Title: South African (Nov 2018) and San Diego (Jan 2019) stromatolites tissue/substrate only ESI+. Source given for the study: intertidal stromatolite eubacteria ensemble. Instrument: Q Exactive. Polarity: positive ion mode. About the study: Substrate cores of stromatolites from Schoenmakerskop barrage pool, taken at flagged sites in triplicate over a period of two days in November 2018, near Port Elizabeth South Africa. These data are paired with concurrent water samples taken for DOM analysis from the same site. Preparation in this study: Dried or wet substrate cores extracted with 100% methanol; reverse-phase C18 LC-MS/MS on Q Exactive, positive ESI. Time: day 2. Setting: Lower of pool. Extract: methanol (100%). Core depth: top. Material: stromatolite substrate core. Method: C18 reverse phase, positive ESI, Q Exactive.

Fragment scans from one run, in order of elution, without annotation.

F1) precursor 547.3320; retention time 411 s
83.049:3 104.968:2 111.044:88 194.999:29 251.025:18 269.036:100 547.326:3

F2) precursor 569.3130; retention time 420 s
75.872:2 95.010:6 120.916:3 158.977:4 216.982:13 227.002:6 272.305:3 273.008:7 289.003:16 291.022:4 569.316:100

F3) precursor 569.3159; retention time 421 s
95.010:6 130.883:3 140.936:3 147.856:3 170.154:3 198.835:3 208.985:3 216.982:11 218.846:3 273.008:5 289.002:11 300.054:3 373.741:3 387.151:3 419.738:4 438.340:3 524.738:3 569.316:100

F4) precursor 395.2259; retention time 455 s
124.937:34 145.017:5 158.995:7 173.010:10 174.990:7 177.005:4 187.025:4 189.006:14 209.082:5 255.072:8 283.105:10 313.168:8 331.178:17 336.395:3 349.188:12 353.824:4 395.229:100

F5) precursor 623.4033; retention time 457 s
239.858:4 336.032:4 407.310:4 473.299:4 555.241:22 565.364:21 618.133:5 623.405:100

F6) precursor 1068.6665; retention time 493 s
81.070:4 81.940:2 83.085:4 95.085:7 97.101:5 109.101:4 180.877:3 235.061:4 244.227:11 306.315:25 324.326:27 325.332:3 403.038:3 408.904:3 512.859:3 517.719:3 532.510:8 550.518:100 550.602:6 568.530:50 606.155:4 683.524:3 719.049:4 764.305:3 872.226:4 944.424:4 957.214:4

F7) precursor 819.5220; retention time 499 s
109.102:5 121.102:6 319.225:6 347.219:33 419.940:5 495.295:10 565.303:7 592.294:5 706.546:5 819.521:100

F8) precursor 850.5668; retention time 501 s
86.096:21 110.035:5 145.192:5 146.982:5 199.225:4 209.984:6 242.248:12 243.114:5 251.161:4 252.268:7 268.278:6 270.279:16 333.698:6 347.220:5 387.251:9 494.493:66 512.504:25 563.141:5 667.490:100 791.479:14

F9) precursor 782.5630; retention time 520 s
79.085:4 136.984:4 144.102:12 145.127:5 162.112:6 184.074:15 221.825:6 236.149:49 252.144:7 289.265:5 456.368:10 474.378:25 512.319:12 693.537:16 747.516:10 750.553:33 765.520:13 782.557:100

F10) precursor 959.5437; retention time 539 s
92.885:4 211.938:5 266.938:5 444.214:26 473.523:7 507.220:8 563.214:8 576.205:12 579.209:12 581.227:7 589.194:39 600.482:6 605.225:6 607.204:69 621.219:19 639.230:100 649.233:14 665.336:6 681.243:21 866.590:7

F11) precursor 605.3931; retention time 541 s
81.070:4 131.027:3 164.921:18 499.321:8 513.334:15 605.396:100

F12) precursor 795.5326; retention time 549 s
119.152:3 280.971:3 595.559:3 634.503:12 662.502:5 680.505:11 690.389:3 777.512:3 795.533:100

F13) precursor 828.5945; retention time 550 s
85.028:4 113.060:8 184.073:2 200.011:2 347.219:41 459.271:5 587.426:5 609.915:2 685.490:2 725.535:4 741.527:100 769.524:4 828.595:15

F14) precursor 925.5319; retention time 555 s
91.869:2 497.183:13 524.169:2 556.195:100 557.202:2 569.201:8 587.212:3 597.200:3 629.120:3 629.224:64 647.236:3

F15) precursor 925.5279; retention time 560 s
265.029:6 413.110:7 497.180:14 556.195:100 587.212:7 629.225:79 756.388:6 806.821:6

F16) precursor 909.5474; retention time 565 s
97.856:6 224.991:6 448.157:8 512.220:20 554.229:8 555.237:100 599.224:29 630.237:19 631.254:30 747.643:7 882.533:7 909.546:21

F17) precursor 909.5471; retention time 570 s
215.227:6 224.920:6 278.804:7 396.866:8 462.437:7 479.553:7 512.218:13 554.227:9 555.237:100 586.257:10 599.227:29 630.246:17 631.253:30 909.555:13

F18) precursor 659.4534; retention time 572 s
77.932:5 152.807:5 282.279:5 349.199:18 543.494:13 659.450:100

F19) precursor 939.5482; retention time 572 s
497.181:19 524.171:3 556.195:100 569.203:8 587.215:3 597.203:4 629.225:84 661.251:5

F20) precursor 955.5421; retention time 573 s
97.101:4 327.066:5 379.664:4 437.895:4 507.167:5 513.177:81 523.152:32 550.187:12 551.192:11 555.188:100 567.188:7 572.191:68 595.180:9 609.197:13 627.209:95 645.218:72 677.246:37

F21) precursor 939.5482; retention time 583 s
497.182:15 524.165:2 556.195:100 569.203:6 629.224:62 661.250:3

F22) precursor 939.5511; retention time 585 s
497.182:16 524.165:2 556.195:100 569.203:6 587.213:2 629.224:71 661.251:4

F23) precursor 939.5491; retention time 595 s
97.028:3 120.928:3 155.138:4 497.180:15 529.026:4 556.195:100 629.225:75 661.253:7 791.543:4

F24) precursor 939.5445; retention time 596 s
75.092:3 83.948:3 87.872:3 259.773:4 365.092:4 496.174:4 497.181:10 538.242:4 556.195:100 569.202:5 629.223:72 661.248:6

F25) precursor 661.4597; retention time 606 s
82.024:3 130.956:3 132.870:3 199.883:4 228.278:4 315.674:4 349.198:40 405.224:8 620.430:26 661.464:100

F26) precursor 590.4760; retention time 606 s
84.993:4 219.112:5 266.929:4 406.296:11 419.090:5 572.464:29 590.474:100

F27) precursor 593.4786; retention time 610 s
92.999:3 95.085:4 114.858:3 122.830:3 124.006:5 334.240:26 352.252:27 558.455:3 593.475:100

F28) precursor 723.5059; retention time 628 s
111.061:2 127.039:2 343.222:3 469.277:9 495.295:13 585.123:2 693.912:3 705.506:20 709.510:3 723.507:100

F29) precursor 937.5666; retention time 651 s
285.158:2 297.160:6 298.167:3 344.348:2 443.290:2 529.245:21 544.232:6 557.238:14 585.233:12 589.264:6 617.260:100 776.493:2 895.553:11

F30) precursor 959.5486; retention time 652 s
243.217:4 374.853:4 454.325:5 502.198:7 520.217:6 523.234:13 527.206:5 528.292:5 530.195:5 545.216:100 563.225:13 589.206:9 599.248:11 605.238:17 649.225:78 681.254:40 959.552:33

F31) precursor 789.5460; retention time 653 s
79.065:4 95.086:6 106.047:4 135.978:4 164.961:4 195.815:5 242.004:5 243.084:5 265.299:4 509.308:18 521.309:18 772.561:5 789.548:100

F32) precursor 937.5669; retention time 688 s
80.052:3 83.086:3 97.101:4 239.117:5 253.134:31 283.106:5 372.172:4 389.173:6 400.166:19 404.196:91 416.155:3 431.185:4 432.191:19 460.188:12 464.044:3 466.201:3 467.205:4 477.226:4 481.222:5 492.213:100 493.187:3 495.234:3 505.222:3 507.204:7 521.215:5 522.226:4 523.233:32 525.212:5 533.219:4 539.226:8 549.212:5 599.249:44 609.234:10 627.244:84 627.347:4 659.271:65

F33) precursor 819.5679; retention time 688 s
77.990:4 180.083:6 393.225:6 537.302:12 775.557:13 801.569:7 819.568:100

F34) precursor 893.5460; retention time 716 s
135.088:3 213.180:3 357.390:3 481.187:11 482.189:16 510.197:4 539.241:100 555.220:7 614.240:14 615.240:35 893.557:5

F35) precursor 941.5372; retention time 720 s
100.055:4 100.984:4 194.924:4 231.164:4 291.744:5 291.898:4 315.011:4 349.956:6 527.206:100 559.231:11 581.241:34 631.210:6 699.629:5 859.538:6 881.513:13 941.532:6

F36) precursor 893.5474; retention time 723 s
481.188:8 482.190:15 510.202:5 539.241:100 555.221:4 583.218:3 614.237:18 615.239:45 893.549:8

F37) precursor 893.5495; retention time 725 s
76.107:2 85.064:2 216.930:3 295.203:2 481.188:7 482.188:13 539.241:100 614.240:11 615.240:29 893.549:7

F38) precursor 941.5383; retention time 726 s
499.212:4 509.195:2 527.205:100 549.214:4 559.231:21 571.193:3 581.239:30 603.221:7 631.216:10 663.240:6 859.537:8 881.517:13 941.536:9

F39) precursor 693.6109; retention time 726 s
116.070:17 237.218:4 277.943:3 288.756:3 352.284:48 411.358:5 538.660:4 552.375:3 693.612:100

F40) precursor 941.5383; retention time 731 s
291.893:3 462.220:4 499.212:6 527.205:100 530.195:5 559.231:22 581.239:37 603.227:7 663.238:11 785.391:3 859.536:6 881.519:19 941.536:37
